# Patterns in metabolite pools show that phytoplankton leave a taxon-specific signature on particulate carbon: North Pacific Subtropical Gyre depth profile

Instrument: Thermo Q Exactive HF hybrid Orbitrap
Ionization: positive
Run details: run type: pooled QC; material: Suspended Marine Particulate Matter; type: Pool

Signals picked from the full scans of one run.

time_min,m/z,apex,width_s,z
6.64,189.959,5.4e4,3,-
6.64,244.024,5.3e4,1,-
6.64,193.974,5.0e4,2,-
6.64,214.943,4.9e4,76,-
6.64,197.048,4.5e4,2,-
6.64,146.519,4.5e4,1,-
6.64,112.519,4.0e4,2,-
6.64,322.400,3.7e4,1,-
6.65,227.983,5.2e5,2,1
6.65,197.993,1.6e5,2,-
6.65,200.989,5.7e4,2,-
6.65,260.001,5.0e4,3,-
6.65,225.987,3.6e4,3,-
6.65,143.049,3.4e4,1,-
6.65,115.059,8.0e4,3,-
6.66,343.212,3.4e4,3,-
6.67,157.029,1.1e5,172,-
6.67,131.035,4.8e4,10,-
6.68,556.297,6.0e4,2,-
6.69,340.260,4.1e5,2,2
6.69,679.512,1.2e5,2,1
6.69,193.123,6.0e4,3,-
6.69,724.570,4.0e4,2,-
6.69,280.158,3.8e4,2,-
6.69,359.233,3.7e4,2,-
6.70,303.884,4.7e5,2,-
6.70,192.062,4.7e5,1,-
6.70,111.021,4.5e5,2,-
6.70,139.988,3.3e5,1,-
6.70,165.068,2.5e5,1,-
6.70,141.051,2.5e5,1,-
6.70,124.041,1.9e5,1,-
6.70,181.015,1.9e5,2,-
6.70,275.889,1.8e5,1,-
6.70,153.011,1.2e5,2,-
6.70,215.983,1.0e5,1,-
6.70,141.984,9.9e4,1,-
6.70,182.033,9.3e4,2,-
6.70,143.049,3.9e4,2,-
6.71,188.564,1.7e5,9,-
6.72,111.021,4.7e5,1,-
6.73,288.217,1.3e5,3,1
6.73,209.201,6.2e4,38,-
6.76,151.035,6.0e5,5,1
6.76,156.991,5.9e5,5,-
6.76,303.884,3.9e5,1,-
6.76,139.988,2.6e5,5,-
6.76,165.068,1.8e5,4,-
6.76,192.062,1.7e5,5,1
6.76,275.889,1.6e5,1,-
6.76,141.051,1.5e5,5,-
6.76,124.041,1.5e5,4,-
6.76,287.397,1.2e5,1,-
6.76,155.991,1.1e5,522,-
6.76,270.910,8.9e4,2,-
6.76,182.033,7.0e4,4,-
6.76,167.982,6.6e4,7,-
6.76,211.004,6.5e4,11,-
6.76,168.484,6.4e4,5,-
6.76,215.983,6.3e4,4,-
6.76,131.035,5.9e4,4,-
6.76,183.010,5.0e4,5,-
6.76,228.933,4.7e4,6,-
6.76,266.884,4.6e4,5,-
6.76,262.050,4.6e4,6,-
6.76,302.886,4.4e4,5,-
6.76,170.981,4.2e4,8,-
6.76,207.018,3.8e4,7,-
6.76,301.888,3.5e4,4,-
6.77,111.520,5.0e4,4,-
6.78,171.138,4.2e4,5,-
6.79,213.019,6.0e4,2,-
6.79,187.115,3.7e4,11,-
6.79,116.017,3.6e4,64,-
6.79,170.469,3.4e5,1,-
6.79,94.546,2.5e5,5,-
6.79,190.983,2.0e5,1,-
6.79,94.547,1.5e5,2,-
6.79,115.060,3.5e4,4,-
6.81,95.050,5.7e5,13,-
6.81,127.039,3.8e5,1,-
6.81,141.047,2.7e5,1,1
6.81,111.044,1.1e5,1,-
6.81,129.055,7.4e4,2,-
6.81,126.055,5.9e4,1,-
6.81,260.149,5.9e4,18,-
6.81,143.034,5.2e4,2,-
6.81,99.045,4.9e4,1,-
6.81,113.024,4.4e4,3,-
6.81,110.060,4.2e4,3,-
6.81,115.039,4.0e4,2,-
6.81,111.021,3.5e5,1,-
6.81,442.338,9.1e4,9,-
6.81,447.293,3.5e4,8,-
6.82,131.035,5.1e4,3,-
6.82,425.311,3.5e4,10,-
6.84,291.159,3.8e4,3,-
6.84,307.118,9.7e4,3,-
6.85,303.884,3.9e5,2,-
6.85,190.983,2.1e5,2,-
6.85,287.397,1.3e5,2,-
6.85,508.829,7.9e4,4,-
6.85,536.823,6.8e4,3,-
6.85,133.530,4.2e4,9,-
6.87,199.030,8.3e4,256,-
6.88,131.035,5.6e4,2,-
6.89,302.212,7.8e4,3,-
6.90,111.021,6.4e5,19,-
6.90,156.991,3.4e5,8,-
6.90,303.884,2.4e5,2,-
6.90,134.090,3.6e4,3,-
6.91,188.564,1.8e5,2,-
6.93,95.050,5.1e5,11,-
6.93,141.047,1.7e5,3,-
6.95,318.264,3.7e4,2,-
6.95,163.075,5.0e4,14,-
6.95,261.110,4.6e4,3,-
6.97,216.096,6.5e4,26,-
6.97,227.128,3.4e4,4,-
6.97,396.802,1.8e5,2,2
6.98,188.564,1.8e5,12,-
7.00,156.991,1.7e5,1,-
7.00,216.096,6.7e4,24,-
7.02,241.104,1.4e5,3,1
7.02,338.091,4.4e4,5,-
7.03,192.138,5.7e4,3,-
7.06,156.991,1.8e5,6,-
7.07,261.110,8.0e4,3,-
7.07,239.128,6.4e4,4,-
7.07,131.035,5.9e4,4,-
7.08,195.994,1.3e5,567,-
7.08,245.136,5.7e4,2,-
7.08,456.275,2.4e5,3,1
7.12,95.050,4.6e5,19,-
7.12,127.039,2.7e5,1,-
7.12,195.123,1.8e5,7,-
7.12,141.047,1.7e5,1,-
7.12,111.044,5.7e4,2,-
7.12,126.055,5.4e4,1,-
7.13,188.563,1.4e5,2,-
7.14,223.138,4.1e4,3,-
7.15,131.035,5.9e4,4,-
7.16,140.021,2.2e5,372,1
7.16,156.991,2.1e5,6,-
7.16,136.062,4.9e5,2,1
7.16,141.047,1.5e5,1,-
7.17,198.011,2.1e5,400,-
7.19,637.308,8.1e4,2,1
7.19,196.170,5.4e4,4,-
7.20,453.344,5.6e4,3,2
7.22,230.175,1.5e5,3,1
7.22,212.165,1.1e5,3,1
7.22,275.233,4.1e4,3,-
7.23,189.589,3.5e4,2,-
7.24,158.154,1.6e5,10,-
7.24,188.564,1.5e5,3,-
7.24,412.291,6.1e4,10,1
7.26,419.207,3.8e4,3,-
7.27,111.021,3.8e5,8,-
7.27,156.991,1.8e5,5,-
7.27,188.564,1.7e5,3,-
7.27,131.035,6.3e4,5,-
7.30,195.123,1.9e5,15,-
7.30,231.116,8.3e4,1,-
7.30,213.018,4.3e4,2,-
7.30,183.140,3.8e4,2,-
7.31,141.047,1.3e5,1,-
7.32,156.991,1.7e5,4,-
7.32,342.264,8.9e4,3,-
7.32,131.035,5.7e4,4,-
7.32,421.222,5.7e4,3,-
7.33,127.039,1.4e5,3,-
7.34,141.047,1.6e5,3,-
7.34,216.095,5.4e4,12,-
7.35,213.018,4.9e4,2,-
7.36,95.050,3.3e5,19,-
7.37,223.064,3.4e4,22,-
7.38,188.564,1.6e5,3,-
7.39,216.196,4.9e4,2,-
7.39,328.105,6.6e4,3,-
7.39,539.286,3.4e4,2,-
7.41,223.097,5.0e4,4,-
7.42,131.035,6.1e4,4,-
7.43,195.123,1.6e5,5,-
7.43,141.047,1.4e5,2,-
7.43,127.039,1.3e5,2,-
7.44,500.380,8.5e4,5,1
7.44,216.096,5.6e4,10,-
7.47,156.991,1.7e5,9,-
7.48,201.131,5.6e4,19,-
7.48,207.552,4.4e4,6,-
7.48,316.227,3.8e4,3,-
7.49,220.079,1.3e5,6,-
7.49,199.566,6.5e4,7,-
7.50,188.564,1.5e5,5,-
7.51,196.170,2.9e5,3,1
7.52,131.035,6.0e4,3,-
7.52,286.157,4.1e4,3,-
7.52,141.047,2.9e5,1,1
7.52,127.039,1.5e5,1,-
